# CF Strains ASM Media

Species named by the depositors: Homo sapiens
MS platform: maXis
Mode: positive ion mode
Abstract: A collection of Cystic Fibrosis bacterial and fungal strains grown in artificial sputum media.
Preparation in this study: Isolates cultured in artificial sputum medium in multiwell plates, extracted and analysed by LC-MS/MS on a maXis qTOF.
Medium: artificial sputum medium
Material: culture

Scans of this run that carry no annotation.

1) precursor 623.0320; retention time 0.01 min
strong (>30%): 455.991 540.006 623.029
medium (5-30%): 168.004 188.026 227.931 287.947 289.942 290.928 291.937 393.967 413.971 475.999 477.992 478.988 541.011 558.018 559.013

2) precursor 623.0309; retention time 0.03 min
strong (>30%): 475.998 477.990 540.007 558.013 623.034
medium (5-30%): 289.939 291.939 333.960 351.952 393.975 413.977 415.973 416.947 457.991 476.055 476.987 539.561 540.213

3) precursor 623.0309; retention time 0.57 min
strong (>30%): 477.990 540.007 558.014 623.031
medium (5-30%): 125.994 168.002 235.102 252.262 271.965 292.928 352.004 393.969 411.978 415.972 457.980 475.995 478.988 541.006

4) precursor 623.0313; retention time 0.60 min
strong (>30%): 477.992 540.003 623.032
medium (5-30%): 269.935 289.940 329.956 331.953 351.960 373.959 393.970 413.981 415.971 416.966 455.987 457.982 475.992 541.008 558.016

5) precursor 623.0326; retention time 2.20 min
strong (>30%): 455.991 477.987 540.006 558.018 623.034
medium (5-30%): 242.929 280.009 290.931 303.961 353.954 393.970 395.971 413.977 415.974 431.500 478.982 541.005 542.007

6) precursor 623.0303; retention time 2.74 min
strong (>30%): 393.969 413.969 455.987 477.991 540.004 541.005 558.012 623.031
medium (5-30%): 168.003 242.976 248.990 269.939 270.980 290.917 309.958 353.958 494.011 532.946

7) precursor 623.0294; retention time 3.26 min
strong (>30%): 477.991 540.004 623.031
medium (5-30%): 104.055 125.993 192.087 203.101 250.926 266.008 353.953 393.969 413.257 415.982 455.987 475.995 477.839 478.975 558.012

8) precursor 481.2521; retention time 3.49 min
strong (>30%): 252.120
medium (5-30%): 120.083 139.037 144.077 160.041 185.172 190.084 210.107 229.124 234.106 239.090 242.171 253.122 258.108 331.228 332.033 334.980 422.071

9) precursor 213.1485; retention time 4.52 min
strong (>30%): 159.067
medium (5-30%): 96.100 120.019 120.043 130.065 158.061 159.140 166.068 168.074 169.078 170.064 172.088 179.058 184.077 185.079 193.075 194.799 196.061

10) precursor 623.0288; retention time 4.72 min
strong (>30%): 477.986 540.005 623.032
medium (5-30%): 122.996 245.993 287.944 309.939 331.957 351.959 352.957 393.970 413.978 415.972 457.976 475.990 541.005 541.077 558.016

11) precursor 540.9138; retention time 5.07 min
strong (>30%): 210.068 352.948 354.946 379.033 381.032 540.912
medium (5-30%): 153.001 200.954 202.953 226.061 274.028 292.925 353.953 355.953 380.035 382.032 444.927 538.915

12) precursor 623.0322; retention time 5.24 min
strong (>30%): 393.969 477.989 540.005 558.016 623.034
medium (5-30%): 82.943 225.967 287.018 287.947 311.953 331.962 354.006 413.979 415.975 416.949 455.990 457.977 475.986

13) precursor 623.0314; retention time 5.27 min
strong (>30%): 475.993 477.981 540.008 558.016 623.034
medium (5-30%): 147.988 191.955 248.982 282.874 330.976 393.974 413.973 433.977 455.987 477.905 478.987 538.007 620.819

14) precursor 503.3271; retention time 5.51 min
strong (>30%): 244.169 245.172 260.163
medium (5-30%): 104.108 152.957 188.080 232.134 242.155 246.172 249.131 261.209 285.088 352.183 369.193 383.173 384.104 389.997 423.060

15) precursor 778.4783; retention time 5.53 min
strong (>30%): 260.166 261.167
medium (5-30%): 164.929 169.101 205.095 259.923 262.200 373.154 377.351 426.674 443.684 545.122 566.188 591.018 593.548 643.999 676.084 698.950

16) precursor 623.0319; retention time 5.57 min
strong (>30%): 393.972 540.005 558.015 621.419 623.035
medium (5-30%): 182.968 281.081 289.931 301.257 416.959 424.115 434.963 455.993 475.997 477.991 541.011 541.079 545.051

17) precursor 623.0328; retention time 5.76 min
strong (>30%): 282.281 393.975 477.987 540.004 623.030
medium (5-30%): 104.108 245.979 257.187 274.937 283.284 351.961 416.967 455.986 457.997 475.999 558.020 559.172 620.612

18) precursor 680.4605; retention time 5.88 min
strong (>30%): 622.025 680.466
medium (5-30%): 222.887 277.719 341.260 358.817 378.166 389.138 447.212 463.333 481.876 497.123 520.256 552.212 563.504 609.995 625.001 634.995

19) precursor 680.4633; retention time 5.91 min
strong (>30%): 680.464
medium (5-30%): 123.043 181.083 285.713 313.162 321.875 343.246 392.994 438.194 453.188 477.982 539.127 552.689 553.320 588.130 591.031 638.061 663.617

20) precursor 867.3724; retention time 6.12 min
strong (>30%): 453.168 454.172
medium (5-30%): 156.068 437.192 438.185 453.222 453.228 453.260 455.172 821.102
weak (<5%): 258.856 286.150 444.865 451.907 453.019 496.277 604.548 605.566

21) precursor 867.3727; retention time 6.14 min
strong (>30%): 453.166
medium (5-30%): 120.086 214.035 328.032 437.193 438.189 448.491 454.022 454.168 455.172 457.188 480.894 605.552 865.238
weak (<5%): 129.096 338.179 453.273 456.971

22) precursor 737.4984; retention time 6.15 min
strong (>30%): 437.193 737.506
medium (5-30%): 175.133 184.070 306.866 311.153 408.762 434.694 438.192 491.898 518.983 600.493 645.011 668.944 693.038 695.463 729.896 734.582

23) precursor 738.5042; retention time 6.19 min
strong (>30%): 437.194 738.506
medium (5-30%): 184.067 272.103 324.139 349.428 364.697 381.742 406.812 408.333 437.342 438.197 460.753 463.021 562.387 615.043 645.008 691.287

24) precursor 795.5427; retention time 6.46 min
strong (>30%): 795.544
medium (5-30%): 80.948 131.000 132.987 151.004 164.932 213.161 239.121 292.792 351.270 367.145 413.187 426.325 437.189 522.248 615.491 682.238 739.028

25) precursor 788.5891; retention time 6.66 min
strong (>30%): 184.074
medium (5-30%): 110.072 120.080 164.931 167.042 175.130 184.108 185.072 231.162 233.172 468.284 605.551 606.533 612.334 680.302 745.011 774.952 786.299

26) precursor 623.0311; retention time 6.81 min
strong (>30%): 475.989 477.985 540.007 623.035
medium (5-30%): 255.976 287.946 291.927 331.955 351.967 393.969 395.955 413.974 414.969 476.981 487.881 524.272 541.007 558.020

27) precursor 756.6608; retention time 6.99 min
strong (>30%): 184.075
medium (5-30%): 129.057 186.006 200.099 218.146 227.178 244.099 245.187 315.117 339.998 378.258 467.209 481.243 490.145 584.799 612.939 617.499 697.367

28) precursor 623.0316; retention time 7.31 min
strong (>30%): 455.991 475.992 477.991 540.006 541.013 558.015 623.031
medium (5-30%): 115.045 171.126 185.072 211.099 287.949 415.967 435.257 478.984 542.002 559.016 602.027

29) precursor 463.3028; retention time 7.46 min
strong (>30%): 463.303
medium (5-30%): 110.068 119.085 127.033 136.074 178.123 184.062 189.200 242.279 246.914 296.963 312.020 319.231 351.180 360.351 377.258 415.181 419.299

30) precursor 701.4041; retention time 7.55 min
strong (>30%): 184.072 315.102 409.294 503.253 701.407
medium (5-30%): 125.000 130.016 182.162 182.221 244.860 316.103 324.262 385.220 410.291 411.317 504.239 531.279 556.348
